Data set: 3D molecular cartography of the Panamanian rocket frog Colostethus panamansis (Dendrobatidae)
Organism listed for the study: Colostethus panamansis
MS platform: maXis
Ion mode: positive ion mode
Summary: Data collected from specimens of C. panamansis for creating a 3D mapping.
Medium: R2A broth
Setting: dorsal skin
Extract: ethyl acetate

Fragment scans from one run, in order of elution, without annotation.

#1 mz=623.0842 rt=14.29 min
strong (>30%): 478.052 540.077 558.092
medium (5-30%): 205.004 247.967 249.010 309.994 331.993 352.010 394.021 414.031 416.030 456.051 458.054 476.057 479.052 494.078 541.078
weak (<5%): 186.986 245.969 354.001

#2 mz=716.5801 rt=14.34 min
strong (>30%): 575.581 576.579 577.594
medium (5-30%): 95.093 123.130 177.186 196.887 216.952 265.290 269.187 294.228 298.146 313.315 322.291 335.292 339.331 355.118 360.839 405.111 410.285 419.320 465.857 481.397 483.144 490.274 496.021 500.183 511.141 530.219 534.307 578.590 584.271 607.341 624.063 674.083 713.548

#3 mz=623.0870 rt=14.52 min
strong (>30%): 478.031 540.054 558.067 623.087
medium (5-30%): 126.002 289.968 329.986 331.984 333.977 351.992 353.989 373.994 394.007 396.000 414.011 416.008 456.026 458.025 476.037 479.025 541.055 559.064
weak (<5%): 204.993 269.960 274.953 290.958 291.962 309.982 311.970 352.975 414.996 416.997

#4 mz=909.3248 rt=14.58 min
strong (>30%): 243.049
medium (5-30%): 97.036 98.992 225.031 261.057 405.114
weak (<5%): 127.042 128.051 145.060 146.069 155.063 163.067 185.108 213.126 242.093 244.049 256.913 283.141 299.088 371.061 396.201 406.111 423.132 448.863 458.246 527.190 558.276 588.618 590.464 626.000 687.135 710.294 747.257 786.796 792.464 844.084

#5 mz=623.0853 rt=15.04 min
strong (>30%): 478.032 540.052 623.085
medium (5-30%): 289.968 290.954 329.983 331.982 351.988 353.988 394.005 414.012 416.009 456.026 458.024 476.033 541.058 558.062 559.071
weak (<5%): 245.958 269.961 291.966 311.975 333.980 349.998 392.012 396.004

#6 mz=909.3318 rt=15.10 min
strong (>30%): 243.047 405.116
medium (5-30%): 127.051 145.062 225.036 261.057 622.083
weak (<5%): 98.990 136.084 159.109 186.153 238.095 260.966 290.133 330.088 346.133 406.126 417.729 424.124 464.437 596.335 622.236 650.792 667.552 675.969 682.503 718.049 724.012 755.960 772.581 785.923 815.098 817.409 833.192 849.138 888.245

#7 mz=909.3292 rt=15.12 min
strong (>30%): 243.047
medium (5-30%): 98.989 127.052 145.062 244.051 261.073 405.113 406.108 567.176 622.082
weak (<5%): 129.118 224.965 225.041 251.120 290.113 309.145 397.172 407.110 408.149 423.131 440.023 476.299 503.294 515.214 566.079 625.338 628.790 698.127 698.251 707.902 787.977 793.095 803.437 834.191 862.817 866.152

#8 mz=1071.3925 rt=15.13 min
strong (>30%): 243.047 405.115
medium (5-30%): 98.993 145.062 225.034 244.050 261.060 515.179 567.190 729.258 730.239 866.033 1057.919
weak (<5%): 99.051 117.006 159.102 246.123 406.104 423.117 466.014 478.025 525.760 568.177 570.167 602.086 622.105 657.499 674.524 685.047 770.625 771.573 793.084 802.559 909.304 914.286 948.972

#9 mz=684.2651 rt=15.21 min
strong (>30%): 622.079
medium (5-30%): 102.066 151.075 164.085 210.010 221.106 225.065 239.114 244.037 267.964 281.148 299.094 330.039 333.146 341.050 345.195 354.021 355.097 357.119 359.064 360.051 371.203 397.064 425.996 427.694 493.113 507.603 511.491 519.009 540.029 540.073 566.796 614.634 623.080 625.969 650.219

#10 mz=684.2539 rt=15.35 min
strong (>30%): 622.092
medium (5-30%): 167.070 188.089 198.143 221.063 225.063 244.163 281.188 299.091 341.070 342.043 354.296 356.101 360.066 371.289 413.287 429.118 429.166 434.197 457.221 462.867 465.952 479.492 495.115 517.786 522.126 522.645 533.952 540.042 547.602 558.083 567.426 596.641 623.087 638.240 640.336

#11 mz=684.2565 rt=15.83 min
strong (>30%): 622.083
medium (5-30%): 299.086 359.057 540.067 623.099
weak (<5%): 149.059 167.059 193.078 225.063 231.134 239.111 240.112 343.053 344.181 355.099 356.092 360.052 401.018 414.988 429.143 484.784 492.271 496.134 500.923 520.501 526.771 537.326 548.935 549.947 560.867 566.208 570.713 600.672 624.087 632.216 654.081

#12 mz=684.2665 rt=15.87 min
strong (>30%): 622.080
medium (5-30%): 285.035 359.056 429.119 623.092
weak (<5%): 147.086 149.061 167.136 180.032 194.060 239.125 240.120 241.150 256.158 276.060 288.112 314.915 332.975 355.105 356.095 357.103 361.043 368.225 374.183 390.063 403.253 415.996 471.134 472.035 527.282 540.051 540.573 555.918 619.946 622.288 624.117

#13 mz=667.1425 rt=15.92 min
strong (>30%): 622.081
medium (5-30%): 112.103 131.082 143.069 153.063 178.102 202.062 247.015 249.119 274.008 274.146 334.211 374.081 422.156 437.137 441.961 448.154 448.706 467.183 472.903 495.071 500.144 510.553 514.320 528.727 546.187 567.224 573.757 574.203 574.677 578.676 582.078 587.270 623.081 648.321 649.035

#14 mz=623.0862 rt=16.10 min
strong (>30%): 478.035 540.055 558.070 623.093
medium (5-30%): 289.969 290.955 331.985 351.994 353.990 374.000 394.005 396.004 414.015 416.007 456.027 458.029 476.037 479.031 541.060
weak (<5%): 126.002 247.954 267.968 269.960 274.956 287.973 291.964 309.980 311.976 329.992 349.994 352.979 372.002 412.020 415.008 417.001 477.041

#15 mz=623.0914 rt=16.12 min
strong (>30%): 478.036 540.057 623.092
medium (5-30%): 126.004 269.962 287.975 289.971 331.986 351.993 394.008 414.018 416.010 456.032 476.039 479.039 541.062 558.070
weak (<5%): 333.984 353.990 373.998 396.005 458.021 559.072

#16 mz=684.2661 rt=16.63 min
strong (>30%): 622.083
medium (5-30%): 225.062 333.026 342.133 355.105 356.101 359.058 461.770 478.032 539.783 540.056 623.087 624.085
weak (<5%): 112.063 140.077 181.086 221.104 243.041 249.105 288.010 336.940 341.048 345.015 353.036 357.108 360.075 366.829 399.100 440.921 476.841 519.915 558.248 567.882 583.116 635.928 643.339

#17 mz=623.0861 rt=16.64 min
strong (>30%): 478.031 540.054 558.065 623.086
medium (5-30%): 289.966 331.984 351.990 353.986 373.994 394.004 414.014 416.008 456.027 476.034 479.031 541.056
weak (<5%): 269.962 287.973 290.953 291.965 311.975 333.978 396.004 458.022 559.068

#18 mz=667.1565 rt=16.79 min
strong (>30%): 622.097
medium (5-30%): 129.081 145.066 225.044 228.002 312.846 319.209 338.844 355.134 392.020 397.054 436.967 455.786 476.015 529.610 535.754 540.063 567.259 623.103 624.122

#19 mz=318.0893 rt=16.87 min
strong (>30%): 178.090 202.089 220.104
medium (5-30%): 98.990 134.156 139.094 150.071 152.059 160.070 163.048 176.061 177.085 203.095 221.120 236.196 253.048 272.118 288.057
weak (<5%): 205.885 236.978

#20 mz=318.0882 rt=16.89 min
strong (>30%): 202.089 203.097 220.103
medium (5-30%): 134.084 135.070 152.098 177.097 178.074 178.096 179.092 185.054 185.938 193.089 195.092 203.064 221.113 282.859
weak (<5%): 160.061 176.081 187.006 202.048 265.948

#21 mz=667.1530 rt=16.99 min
strong (>30%): 622.081
medium (5-30%): 289.883 312.083 340.070 359.970 419.025 435.141 449.188 452.147 457.776 459.928 483.205 540.049 623.078
weak (<5%): 192.133 356.915 408.082 426.816 449.123 449.758 507.486 621.098

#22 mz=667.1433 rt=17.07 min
strong (>30%): 622.086
medium (5-30%): 191.079 211.123 249.095 316.858 349.993 359.048 372.912 406.059 416.997 483.919 496.922 521.612 540.050 623.115 624.092

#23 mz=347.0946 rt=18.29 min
strong (>30%): 136.074 152.070
medium (5-30%): 97.037 110.042 130.068 136.123 150.090 153.045 153.075 177.009 192.895 219.015 300.142 330.087 338.124
weak (<5%): 119.045 130.053 146.042 148.051 189.107 191.085 201.085 217.105 226.103 238.928 242.088 252.997 258.059 276.112 300.956 304.146 306.992 332.827 336.994

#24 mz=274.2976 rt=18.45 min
strong (>30%): 274.297
medium (5-30%): 106.094 256.285
weak (<5%): 103.108 109.050 111.047 111.090 130.073 136.047 137.087 148.995 157.133 168.119 212.258 213.251 228.128 228.254 230.272 231.277 245.145 255.914 257.288 258.303

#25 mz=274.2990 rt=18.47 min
strong (>30%): 274.300
medium (5-30%): 102.105 106.096 171.101 254.269 256.277 272.286
weak (<5%): 149.111 153.064 165.040 183.106 192.000 198.082 214.266 228.141 230.278 255.226 260.944

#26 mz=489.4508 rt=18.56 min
strong (>30%): 444.390 445.398 446.387 489.449
medium (5-30%): 125.104 126.083 133.098 152.095 155.081 182.076 184.131 187.125 198.099 203.096 214.135 215.033 217.108 225.092 244.170 248.102 257.171 261.094 280.122 284.081 293.097 306.161 322.373 332.137 391.181 419.811 424.214 442.391 447.347 447.391 448.222 476.762

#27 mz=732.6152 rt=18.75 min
strong (>30%): 591.589 592.592
medium (5-30%): 113.141 135.129 145.113 164.930 209.101 219.190 239.257 257.096 297.310 300.071 306.878 314.319 322.330 323.348 353.326 363.121 387.123 428.118 475.126 475.194 589.565 590.593 591.526 593.581 594.589 622.089
weak (<5%): 97.111 181.092 237.167 279.283 294.303 371.285 686.122 694.289

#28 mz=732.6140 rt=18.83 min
strong (>30%): 589.575 591.583 592.589
medium (5-30%): 95.092 135.127 149.145 151.164 163.164 209.133 239.252 245.129 279.292 282.310 313.307 322.337 353.340 496.111 590.582 593.593
weak (<5%): 157.102 173.108 211.111 216.085 219.148 226.154 274.125 329.140 379.063 383.239 400.078 477.284 486.036 497.235 529.301 552.262 622.097

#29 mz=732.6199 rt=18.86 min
strong (>30%): 591.589 592.593
medium (5-30%): 95.097 97.112 109.109 111.125 123.127 239.260 313.290 353.332 589.570 590.579 593.588
weak (<5%): 103.050 135.128 149.145 155.031 171.116 191.121 208.976 216.084 265.271 266.280 279.304 283.147 294.227 294.300 303.077 322.323 322.338 354.340 361.220 410.274 622.086 680.289 697.386

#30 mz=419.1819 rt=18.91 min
strong (>30%): 137.034 283.151
medium (5-30%): 97.064 130.095 137.071 137.086 138.038 147.123 214.184 216.998 220.116 221.116 235.164 271.131 285.156
weak (<5%): 108.045 116.071 121.070 121.110 129.109 131.099 149.030 159.020 165.080 185.144 198.113 211.120 222.148 234.178 249.180 261.106 264.187 298.160 307.253 374.229 417.267
